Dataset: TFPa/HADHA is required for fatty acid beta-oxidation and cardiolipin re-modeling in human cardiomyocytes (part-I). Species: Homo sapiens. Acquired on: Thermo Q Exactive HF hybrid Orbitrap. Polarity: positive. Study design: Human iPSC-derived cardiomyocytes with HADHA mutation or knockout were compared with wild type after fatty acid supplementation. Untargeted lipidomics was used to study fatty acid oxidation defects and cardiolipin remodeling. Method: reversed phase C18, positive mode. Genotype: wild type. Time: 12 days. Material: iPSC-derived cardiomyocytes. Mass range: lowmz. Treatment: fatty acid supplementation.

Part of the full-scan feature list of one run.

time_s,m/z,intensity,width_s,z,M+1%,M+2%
200,931.4288,2.5e6,4,-,-,-
200,916.4081,3.8e5,3,2,105,-
200,871.3476,2.0e5,2,-,-,-
200,225.5943,1.9e6,2,2,18,-
200,221.3379,1.7e6,2,2,19,-
200,225.6015,1.2e6,2,2,19,-
200,225.8450,1.2e6,2,-,-,-
200,893.8810,1.0e6,2,2,126,-
200,221.3448,9.5e5,2,-,-,-
200,221.5886,9.0e5,3,-,-,-
200,958.4571,8.2e5,4,1,71,25
200,225.8521,7.6e5,2,-,-,-
200,221.5956,5.5e5,2,-,-,-
200,225.7194,4.2e5,2,-,-,-
200,944.4366,3.1e5,4,1,89,-
200,225.7264,2.7e5,2,-,-,-
201,929.4055,9.9e5,4,-,-,-
201,1000.5041,4.6e5,3,1,66,-
201,907.8505,1.3e6,2,-,-,-
201,547.4579,8.5e5,2,1,34,-
201,213.2315,2.1e5,1,-,-,-
202,932.4322,7.5e5,4,1,25,-
202,617.5361,4.1e5,2,-,-,-
202,725.5212,2.9e5,2,-,-,-
202,923.3224,1.8e5,3,1,43,-
202,965.3082,4.1e5,2,1,77,-
202,703.5078,4.1e5,2,2,67,-
202,256.2271,1.2e6,2,1,18,-
202,272.2220,3.7e5,2,-,-,-
202,254.2112,2.6e5,2,-,-,-
202,515.4571,2.4e5,3,1,41,-
203,681.4944,4.3e5,3,2,69,-
203,211.1934,2.8e5,3,-,-,-
203,225.2092,2.0e5,2,-,-,-
203,381.2978,2.0e5,2,-,-,-
203,214.0800,9.5e5,6,-,-,-
203,214.1004,6.4e5,4,-,-,-
203,210.0582,1.8e5,4,-,-,-
204,659.4813,5.2e5,2,2,73,-
204,131.1623,1.6e6,8,-,-,-
